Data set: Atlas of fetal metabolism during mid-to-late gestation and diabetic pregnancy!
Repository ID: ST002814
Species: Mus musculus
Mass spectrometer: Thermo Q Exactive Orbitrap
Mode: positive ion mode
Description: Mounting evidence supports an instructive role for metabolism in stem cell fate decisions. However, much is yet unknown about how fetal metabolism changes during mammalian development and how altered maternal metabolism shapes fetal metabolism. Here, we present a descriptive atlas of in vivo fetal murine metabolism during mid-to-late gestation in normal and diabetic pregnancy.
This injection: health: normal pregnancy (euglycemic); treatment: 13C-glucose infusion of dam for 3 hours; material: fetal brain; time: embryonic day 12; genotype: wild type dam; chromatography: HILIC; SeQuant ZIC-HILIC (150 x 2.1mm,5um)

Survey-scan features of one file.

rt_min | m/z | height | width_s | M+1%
9.15 | 336.8932 | 2.1e4 | 16 | -
9.15 | 436.8645 | 1.9e4 | 16 | -
9.15 | 353.9194 | 1.6e4 | 13 | -
9.15 | 304.0311 | 1.4e4 | 19 | -
9.15 | 479.9197 | 1.2e4 | 13 | -
9.15 | 674.1979 | 1.2e4 | 19 | -
9.15 | 212.3411 | 1.1e4 | 13 | -
9.21 | 261.0362 | 1.8e5 | 19 | -
9.21 | 316.1323 | 1.7e5 | 19 | 27
9.21 | 283.0180 | 8.9e4 | 22 | 27
9.21 | 278.0626 | 8.9e4 | 26 | -
9.21 | 314.1258 | 6.6e4 | 19 | -
9.21 | 262.0397 | 5.5e4 | 16 | -
9.21 | 282.0996 | 5.4e4 | 32 | -
9.21 | 617.8215 | 5.4e4 | 35 | 68
9.21 | 264.0463 | 4.5e4 | 22 | -
9.21 | 380.1108 | 4.3e4 | 19 | -
9.21 | 315.1288 | 4.2e4 | 19 | -
9.21 | 247.1027 | 4.1e4 | 19 | -
9.21 | 263.0427 | 3.9e4 | 19 | -
9.21 | 267.0562 | 3.6e4 | 19 | -
9.21 | 332.0525 | 3.0e4 | 29 | -
9.21 | 288.0317 | 2.8e4 | 16 | -
9.21 | 278.9089 | 2.5e4 | 22 | -
9.21 | 284.0826 | 2.4e4 | 22 | -
9.21 | 246.0356 | 2.4e4 | 19 | -
9.21 | 281.0727 | 2.2e4 | 19 | -
9.21 | 338.9008 | 2.2e4 | 19 | -
9.21 | 358.8747 | 2.1e4 | 16 | -
9.21 | 286.0279 | 2.1e4 | 19 | -
9.21 | 283.0765 | 2.0e4 | 38 | -
9.21 | 225.1226 | 1.3e4 | 16 | -
9.26 | 311.1155 | 2.4e5 | 19 | -
9.26 | 312.1188 | 2.2e5 | 19 | -
9.26 | 171.0049 | 1.5e5 | 16 | 15
9.26 | 313.1222 | 1.3e5 | 16 | -
9.26 | 408.1057 | 1.0e5 | 19 | -
9.26 | 618.0724 | 7.1e4 | 32 | -
9.26 | 188.0314 | 6.5e4 | 16 | -
9.26 | 192.9869 | 5.8e4 | 13 | -
9.26 | 204.0611 | 5.2e4 | 19 | -
9.26 | 618.1977 | 5.0e4 | 41 | -
9.26 | 142.9478 | 4.8e4 | 29 | -
9.26 | 212.1359 | 4.6e4 | 87 | -
9.26 | 174.0150 | 4.5e4 | 16 | -
9.26 | 240.9243 | 4.3e4 | 25 | -
9.26 | 313.0283 | 3.3e4 | 19 | -
9.26 | 308.0730 | 3.0e4 | 16 | -
9.26 | 176.9611 | 2.6e4 | 32 | -
9.26 | 219.0970 | 2.1e4 | 13 | -
9.26 | 276.0464 | 2.0e4 | 13 | -
9.26 | 191.0414 | 1.9e4 | 16 | -
9.26 | 706.3664 | 1.8e4 | 35 | -
9.26 | 237.0153 | 1.7e4 | 13 | -
9.26 | 219.0048 | 1.7e4 | 13 | -
9.26 | 198.9430 | 1.3e4 | 19 | -
9.31 | 231.0104 | 1.5e5 | 19 | -
9.31 | 273.0360 | 7.0e4 | 22 | 31
9.31 | 500.0216 | 5.3e4 | 22 | 29
9.31 | 291.0465 | 4.1e4 | 19 | -
9.31 | 303.0464 | 3.4e4 | 28 | -
9.31 | 246.9844 | 2.9e4 | 19 | -
9.31 | 347.1661 | 2.5e4 | 16 | -
9.31 | 321.0569 | 2.4e4 | 28 | -
9.31 | 296.0969 | 1.4e4 | 16 | -
9.31 | 104.0590 | 1.1e4 | 44 | -
9.37 | 333.0586 | 1.2e5 | 22 | -
9.37 | 316.0320 | 7.4e4 | 19 | -
9.37 | 665.0371 | 3.6e4 | 13 | -
9.37 | 338.0139 | 3.5e4 | 16 | -
9.37 | 212.0508 | 3.4e4 | 25 | -
9.37 | 198.0271 | 3.4e4 | 16 | -
9.37 | 209.9923 | 1.5e4 | 13 | -
9.37 | 262.1430 | 1.2e4 | 25 | -
9.37 | 370.2323 | 1.0e4 | 28 | -
9.42 | 590.1072 | 2.3e5 | 19 | 27
9.42 | 587.0969 | 2.2e5 | 16 | 47
9.42 | 212.0108 | 1.3e5 | 13 | -
9.42 | 589.1037 | 1.0e5 | 16 | -
9.42 | 589.0427 | 8.9e4 | 16 | 45
9.42 | 186.0158 | 6.5e4 | 19 | -
9.42 | 427.0939 | 4.6e4 | 19 | -
9.42 | 184.0060 | 4.3e4 | 32 | -
9.42 | 428.0777 | 3.7e4 | 16 | -
9.42 | 595.0626 | 3.1e4 | 13 | -
9.42 | 295.1489 | 2.7e4 | 25 | -
9.42 | 567.0604 | 2.7e4 | 16 | -
9.42 | 502.9848 | 2.4e4 | 16 | -
9.42 | 298.0216 | 2.2e4 | 13 | -
9.42 | 408.0180 | 2.2e4 | 19 | -
9.42 | 205.1179 | 1.9e4 | 25 | -
9.42 | 284.1959 | 1.2e4 | 13 | -
9.47 | 226.0551 | 2.2e5 | 25 | 8
9.47 | 337.1705 | 1.3e5 | 19 | 30
9.47 | 309.1646 | 7.4e4 | 25 | 34
9.47 | 205.1542 | 5.2e4 | 22 | -
9.47 | 343.1909 | 4.4e4 | 19 | -
9.47 | 366.0953 | 3.8e4 | 15 | -
9.47 | 184.0989 | 3.1e4 | 28 | -
9.47 | 214.9704 | 3.1e4 | 45 | -
9.47 | 333.0852 | 2.8e4 | 80 | -
9.47 | 246.1328 | 2.4e4 | 228 | -
9.47 | 410.0249 | 1.6e4 | 15 | -
9.47 | 340.1808 | 1.6e4 | 13 | -
9.47 | 236.1120 | 1.1e4 | 35 | -
9.47 | 157.0854 | 1.0e4 | 178 | -
9.47 | 81.0451 | 9.9e3 | 172 | -
9.53 | 212.0841 | 1.8e5 | 162 | -
9.53 | 318.1761 | 6.1e4 | 15 | -
9.53 | 605.9775 | 4.0e4 | 28 | -
9.53 | 725.9233 | 3.8e4 | 35 | 30
9.53 | 221.9923 | 3.1e4 | 19 | -
9.53 | 315.1848 | 2.8e4 | 19 | -
9.53 | 649.0200 | 2.6e4 | 25 | -
9.53 | 405.1602 | 2.5e4 | 12 | -
9.53 | 193.1330 | 2.3e4 | 218 | -
9.53 | 719.0883 | 2.2e4 | 35 | -
9.53 | 737.9925 | 1.7e4 | 25 | -
9.53 | 643.9251 | 1.7e4 | 25 | -
9.53 | 684.2535 | 1.7e4 | 19 | -
9.53 | 218.1380 | 1.4e4 | 558 | -
9.53 | 151.0862 | 1.0e4 | 55 | -
9.53 | 213.0637 | 1.0e4 | 28 | -
9.58 | 364.0639 | 1.8e5 | 22 | 20
9.58 | 627.9469 | 1.4e5 | 32 | 30
9.58 | 709.9327 | 1.1e5 | 55 | -
9.58 | 508.0329 | 3.7e4 | 19 | -
9.58 | 425.0447 | 3.5e4 | 22 | -
9.58 | 538.0823 | 3.3e4 | 19 | -
9.58 | 545.9464 | 2.9e4 | 19 | -
9.58 | 291.1177 | 2.8e4 | 16 | -
9.58 | 528.0370 | 2.6e4 | 19 | -
9.58 | 828.0867 | 2.6e4 | 58 | 108
9.58 | 912.0018 | 2.5e4 | 16 | -
9.58 | 244.1170 | 2.0e4 | 156 | -
9.58 | 136.0561 | 1.8e4 | 15 | -
9.58 | 508.0520 | 1.8e4 | 12 | -
9.58 | 97.0277 | 1.7e4 | 12 | -
9.58 | 202.1067 | 1.3e4 | 312 | -
9.58 | 153.0906 | 1.1e4 | 184 | -
9.58 | 206.1019 | 1.1e4 | 185 | -
9.58 | 232.1173 | 1.0e4 | 22 | -
9.58 | 410.1829 | 9.2e3 | 25 | -
9.63 | 179.0569 | 2.4e5 | 19 | -
9.63 | 513.0181 | 2.2e5 | 22 | 20
9.63 | 139.0175 | 2.2e5 | 32 | -
9.63 | 546.9973 | 2.1e5 | 22 | 26
9.63 | 256.1646 | 1.3e5 | 592 | -
9.63 | 212.0128 | 1.2e5 | 55 | -
9.63 | 621.4426 | 1.2e5 | 32 | -
9.63 | 621.5675 | 1.2e5 | 22 | -
9.63 | 621.3167 | 1.0e5 | 32 | -
9.63 | 709.7895 | 1.0e5 | 29 | 15
9.63 | 348.0690 | 9.4e4 | 22 | -
9.63 | 710.2192 | 9.3e4 | 42 | -
9.63 | 621.1918 | 8.4e4 | 29 | 77
9.63 | 135.0479 | 8.1e4 | 19 | -
9.63 | 180.0602 | 7.7e4 | 19 | -
9.63 | 180.0440 | 7.3e4 | 35 | -
9.63 | 576.0139 | 7.3e4 | 22 | 31
9.63 | 136.0512 | 6.0e4 | 19 | -
9.63 | 159.0396 | 5.8e4 | 15 | -
9.63 | 97.9915 | 5.0e4 | 32 | -
9.63 | 589.0077 | 5.0e4 | 22 | 30
9.63 | 532.9794 | 4.7e4 | 22 | 39
9.63 | 257.1486 | 3.8e4 | 217 | -
9.63 | 534.9860 | 3.3e4 | 15 | -
9.63 | 710.5054 | 3.1e4 | 29 | -
9.63 | 621.8177 | 3.0e4 | 52 | -
9.63 | 590.9859 | 2.5e4 | 22 | -
9.63 | 160.0430 | 2.4e4 | 12 | -
9.63 | 427.0514 | 2.4e4 | 19 | -
9.63 | 426.0479 | 2.0e4 | 16 | -
9.63 | 590.0285 | 1.8e4 | 19 | -
9.63 | 157.0281 | 1.7e4 | 22 | -
9.63 | 126.9989 | 1.5e4 | 15 | -
9.63 | 137.0545 | 1.5e4 | 12 | -
9.63 | 226.1068 | 1.2e4 | 142 | -
9.63 | 182.0233 | 1.2e4 | 19 | -
9.63 | 550.0060 | 1.1e4 | 15 | -
9.63 | 133.0856 | 1.0e4 | 35 | -
9.68 | 242.6412 | 1.6e5 | 19 | 25
9.68 | 212.0604 | 1.5e5 | 108 | -
9.68 | 261.0362 | 1.4e5 | 22 | 24
9.68 | 710.0759 | 1.1e5 | 32 | -
9.68 | 136.0614 | 1.1e5 | 109 | -
9.68 | 225.0153 | 6.7e4 | 19 | -
9.68 | 586.9745 | 6.5e4 | 29 | 24
9.68 | 319.1124 | 6.0e4 | 19 | -
9.68 | 284.0827 | 5.8e4 | 19 | -
9.68 | 710.3621 | 5.5e4 | 35 | -
9.68 | 276.1948 | 5.1e4 | 605 | 24
9.68 | 313.1744 | 4.8e4 | 342 | -
9.68 | 709.6459 | 4.7e4 | 32 | -
9.68 | 281.0727 | 4.6e4 | 19 | -
9.68 | 212.0778 | 4.4e4 | 98 | -
9.68 | 280.1130 | 3.9e4 | 25 | -
9.68 | 621.0658 | 3.6e4 | 25 | -
9.68 | 621.9445 | 3.3e4 | 15 | -
9.68 | 237.1953 | 2.9e4 | 609 | -
9.68 | 258.6619 | 2.4e4 | 32 | -
9.68 | 827.9198 | 2.4e4 | 58 | 157
9.68 | 768.0301 | 2.3e4 | 16 | -
9.68 | 195.9765 | 2.1e4 | 19 | -
9.68 | 228.0254 | 1.7e4 | 13 | -
9.68 | 198.1120 | 1.5e4 | 163 | -
9.68 | 281.1163 | 1.5e4 | 19 | -
9.68 | 244.0293 | 1.4e4 | 13 | -
9.68 | 394.1879 | 1.2e4 | 92 | -
9.68 | 170.1284 | 1.0e4 | 88 | -
9.73 | 212.0862 | 2.1e5 | 93 | -
9.73 | 212.0103 | 1.2e5 | 30 | -
9.73 | 383.2161 | 5.2e4 | 240 | 17
9.73 | 372.5439 | 2.7e4 | 19 | -
9.73 | 199.0321 | 2.5e4 | 28 | -
9.73 | 750.0664 | 2.1e4 | 25 | -
9.73 | 247.0927 | 2.0e4 | 39 | -
9.73 | 145.0968 | 2.0e4 | 65 | -
9.73 | 365.2055 | 1.9e4 | 364 | -
9.73 | 226.0183 | 1.9e4 | 13 | -
9.73 | 508.1208 | 1.6e4 | 19 | -
9.73 | 227.0221 | 1.4e4 | 13 | -
9.73 | 421.1991 | 1.2e4 | 19 | -
9.73 | 242.1570 | 1.1e4 | 156 | -
9.78 | 744.0802 | 9.6e4 | 19 | 27
9.78 | 551.9510 | 7.1e4 | 35 | 31
9.78 | 290.1447 | 4.2e4 | 23 | -
9.78 | 221.1485 | 2.9e4 | 33 | -
9.78 | 629.9477 | 2.5e4 | 29 | -
9.78 | 685.1780 | 1.9e4 | 13 | -
9.78 | 426.9898 | 1.6e4 | 31 | -
9.78 | 156.0979 | 1.0e4 | 26 | -
9.78 | 231.1429 | 1.0e4 | 35 | -
9.78 | 354.2838 | 1.0e4 | 26 | -
9.78 | 353.2058 | 9.3e3 | 29 | -
9.84 | 276.1545 | 1.9e5 | 26 | 12
9.84 | 212.0629 | 1.0e5 | 19 | -
9.84 | 409.0664 | 2.0e4 | 16 | -
9.84 | 567.9292 | 1.8e4 | 19 | -
9.84 | 351.0676 | 1.5e4 | 25 | -
9.84 | 219.0465 | 1.3e4 | 279 | -
9.84 | 386.2303 | 1.1e4 | 20 | -
9.84 | 760.5818 | 9.3e3 | 23 | -
9.89 | 212.1303 | 1.1e5 | 13 | -
9.89 | 649.9282 | 2.9e4 | 35 | -
9.89 | 812.0910 | 2.7e4 | 13 | -
9.89 | 322.1232 | 1.8e4 | 13 | -
9.89 | 834.0660 | 1.5e4 | 13 | -
9.89 | 243.1366 | 1.3e4 | 20 | -
9.95 | 631.1685 | 1.9e5 | 13 | 27
9.95 | 475.2020 | 1.1e5 | 20 | 22
9.95 | 336.1389 | 7.2e4 | 16 | -
9.95 | 350.1543 | 6.0e4 | 16 | -
9.95 | 488.1622 | 5.0e4 | 13 | -
9.95 | 516.1839 | 4.9e4 | 13 | -
9.95 | 142.9477 | 4.9e4 | 20 | -
9.95 | 287.0864 | 3.6e4 | 20 | -
9.95 | 265.0552 | 3.2e4 | 23 | -
9.95 | 292.0084 | 2.8e4 | 16 | -
9.95 | 164.0078 | 2.1e4 | 23 | -
9.95 | 655.1682 | 1.9e4 | 13 | -
9.95 | 446.1155 | 1.3e4 | 13 | -
9.95 | 158.0440 | 1.2e4 | 13 | -
10.00 | 404.0241 | 1.8e5 | 23 | 14
10.00 | 343.0526 | 1.2e5 | 20 | 13
10.00 | 340.0795 | 1.2e5 | 17 | -
10.00 | 192.0498 | 1.2e5 | 14 | -
10.00 | 538.1661 | 1.0e5 | 20 | 22
10.00 | 186.9998 | 9.8e4 | 23 | 14
10.00 | 280.2625 | 7.9e4 | 17 | -
10.00 | 204.0265 | 5.3e4 | 23 | -
10.00 | 290.0972 | 5.1e4 | 23 | -
10.00 | 299.3046 | 4.5e4 | 20 | -
10.00 | 366.1492 | 4.4e4 | 17 | -
10.00 | 342.2009 | 3.0e4 | 154 | -
10.00 | 190.0098 | 2.5e4 | 23 | -
10.00 | 316.1608 | 2.3e4 | 50 | -
10.00 | 284.2939 | 2.1e4 | 93 | -
10.00 | 426.0056 | 2.1e4 | 14 | -
10.00 | 206.0548 | 1.3e4 | 40 | -
10.00 | 332.0523 | 1.2e4 | 37 | -
10.00 | 164.9296 | 1.0e4 | 13 | -
10.06 | 228.1952 | 5.9e4 | 605 | -
10.06 | 214.0104 | 4.0e4 | 17 | -
10.06 | 395.0853 | 3.9e4 | 17 | -
10.06 | 231.0368 | 3.7e4 | 27 | -
10.06 | 262.1382 | 3.5e4 | 23 | -
10.06 | 118.0685 | 1.4e4 | 154 | -
10.06 | 95.0606 | 1.3e4 | 77 | -
10.06 | 207.0366 | 1.3e4 | 17 | -
10.06 | 225.1225 | 1.1e4 | 105 | -
10.12 | 212.1760 | 1.5e5 | 13 | -
10.12 | 250.0501 | 9.8e4 | 27 | -
10.12 | 382.1991 | 6.7e4 | 30 | -
10.12 | 238.0371 | 5.8e4 | 20 | -
10.12 | 147.1124 | 5.6e4 | 23 | -
10.12 | 74.0969 | 3.1e4 | 49 | -
10.12 | 291.0814 | 3.0e4 | 17 | -
10.12 | 571.5646 | 2.4e4 | 20 | 62
10.12 | 353.1130 | 1.2e4 | 43 | -
10.12 | 189.1227 | 1.1e4 | 30 | -
10.12 | 177.0542 | 1.0e4 | 522 | -
10.12 | 367.1637 | 9.5e3 | 23 | -
10.17 | 669.0766 | 1.1e5 | 17 | 46
10.17 | 146.1648 | 7.9e4 | 20 | -
10.17 | 919.2329 | 6.3e4 | 17 | -
10.17 | 920.2341 | 6.1e4 | 10 | -
10.17 | 212.0728 | 5.8e4 | 30 | -
10.17 | 930.2222 | 5.7e4 | 10 | 78
10.17 | 824.2447 | 5.3e4 | 17 | 34
10.17 | 212.1189 | 5.2e4 | 20 | -
10.17 | 968.2202 | 3.5e4 | 13 | 79
10.17 | 484.1148 | 3.3e4 | 17 | -
10.17 | 710.6479 | 2.9e4 | 45 | -
10.17 | 176.0913 | 2.9e4 | 97 | -
10.17 | 877.6390 | 2.9e4 | 10 | 81
10.17 | 70.5705 | 2.8e4 | 17 | -
10.17 | 153.2875 | 2.8e4 | 17 | -
10.17 | 143.1176 | 2.3e4 | 27 | -
10.17 | 321.1279 | 1.9e4 | 17 | -
10.17 | 261.1204 | 1.9e4 | 27 | -
10.17 | 320.1079 | 1.9e4 | 13 | -
10.17 | 439.2093 | 1.8e4 | 52 | -
10.17 | 218.1494 | 1.4e4 | 30 | -
10.17 | 271.2258 | 1.3e4 | 224 | -
10.17 | 339.1388 | 1.3e4 | 17 | -
10.17 | 193.0943 | 1.3e4 | 33 | -
10.17 | 154.0858 | 1.1e4 | 60 | -
10.17 | 198.1230 | 1.0e4 | 45 | -
10.17 | 330.2011 | 1.0e4 | 130 | -
10.17 | 184.1327 | 9.4e3 | 23 | -
10.17 | 201.1590 | 7.8e3 | 30 | -
10.23 | 212.1044 | 1.2e5 | 60 | -
10.23 | 194.1171 | 1.1e5 | 404 | -
10.23 | 590.0873 | 9.1e4 | 16 | 26
10.23 | 613.1973 | 7.7e4 | 20 | -
10.23 | 651.1089 | 5.9e4 | 20 | 30
10.23 | 399.1434 | 5.9e4 | 27 | -
10.23 | 212.1144 | 5.4e4 | 46 | -
10.23 | 142.0859 | 3.0e4 | 452 | -
10.23 | 322.0757 | 2.1e4 | 16 | -
10.23 | 754.1748 | 1.7e4 | 14 | -
10.23 | 174.1597 | 1.5e4 | 74 | -
10.23 | 611.1414 | 1.4e4 | 16 | -
10.23 | 284.0521 | 1.2e4 | 23 | -
10.23 | 462.1445 | 1.0e4 | 147 | -
10.23 | 171.1200 | 1.0e4 | 20 | -
10.23 | 180.1014 | 1.0e4 | 157 | -
10.28 | 355.0177 | 1.4e5 | 20 | -
10.28 | 746.0956 | 1.2e5 | 20 | 25
10.28 | 537.0970 | 1.1e5 | 16 | 40
10.28 | 277.1020 | 1.0e5 | 16 | -
10.28 | 372.0440 | 5.6e4 | 20 | -
10.28 | 556.1358 | 3.9e4 | 16 | -
10.28 | 212.1111 | 3.8e4 | 53 | 22
10.28 | 657.1214 | 3.4e4 | 23 | -
10.28 | 203.1831 | 3.1e4 | 82 | -
10.28 | 375.2222 | 2.7e4 | 13 | -
10.28 | 203.1596 | 2.7e4 | 17 | -
10.28 | 195.0248 | 2.2e4 | 16 | -
10.28 | 749.0773 | 1.3e4 | 23 | -
10.28 | 383.2028 | 1.2e4 | 20 | -
10.28 | 370.2324 | 9.4e3 | 144 | -
10.34 | 612.1254 | 1.7e5 | 20 | -
10.34 | 273.1469 | 9.4e4 | 30 | -
10.34 | 104.1031 | 8.2e4 | 10 | -
10.34 | 204.1469 | 4.4e4 | 23 | -
10.34 | 104.0991 | 3.0e4 | 30 | -
10.34 | 301.1512 | 2.4e4 | 17 | -
10.34 | 467.9952 | 2.3e4 | 20 | -
10.34 | 300.1907 | 1.8e4 | 30 | -
10.34 | 376.9993 | 1.5e4 | 16 | -
10.34 | 134.9662 | 1.4e4 | 13 | -
10.34 | 489.9639 | 1.2e4 | 13 | -
10.34 | 158.1283 | 1.0e4 | 13 | -
10.34 | 173.1281 | 1.0e4 | 40 | -
10.34 | 406.2204 | 9.9e3 | 23 | -
10.39 | 263.0864 | 2.3e5 | 17 | 14
10.39 | 104.1093 | 1.9e5 | 17 | -
10.39 | 104.0785 | 1.2e5 | 17 | -
10.39 | 104.0956 | 1.1e5 | 20 | -
10.39 | 104.1114 | 9.3e4 | 17 | -
10.39 | 733.1056 | 9.1e4 | 17 | 26
10.39 | 104.1197 | 7.2e4 | 17 | -
10.39 | 104.1125 | 4.5e4 | 17 | -
10.39 | 245.0759 | 3.6e4 | 17 | -
10.45 | 248.0755 | 1.4e5 | 17 | -
10.45 | 142.9382 | 7.9e4 | 17 | -
10.45 | 249.0709 | 7.6e4 | 20 | -
10.45 | 212.0543 | 4.9e4 | 44 | -
10.45 | 212.1228 | 2.4e4 | 30 | -
10.45 | 206.1516 | 2.2e4 | 23 | -
10.45 | 148.0964 | 2.2e4 | 50 | -
10.45 | 244.0227 | 2.2e4 | 17 | -
10.45 | 529.9852 | 1.9e4 | 24 | -
10.45 | 168.9892 | 1.8e4 | 13 | -
10.45 | 351.1384 | 1.5e4 | 13 | -
10.45 | 397.1012 | 1.4e4 | 20 | -
10.45 | 353.2057 | 6.8e3 | 17 | -
10.50 | 104.1351 | 1.3e5 | 20 | -
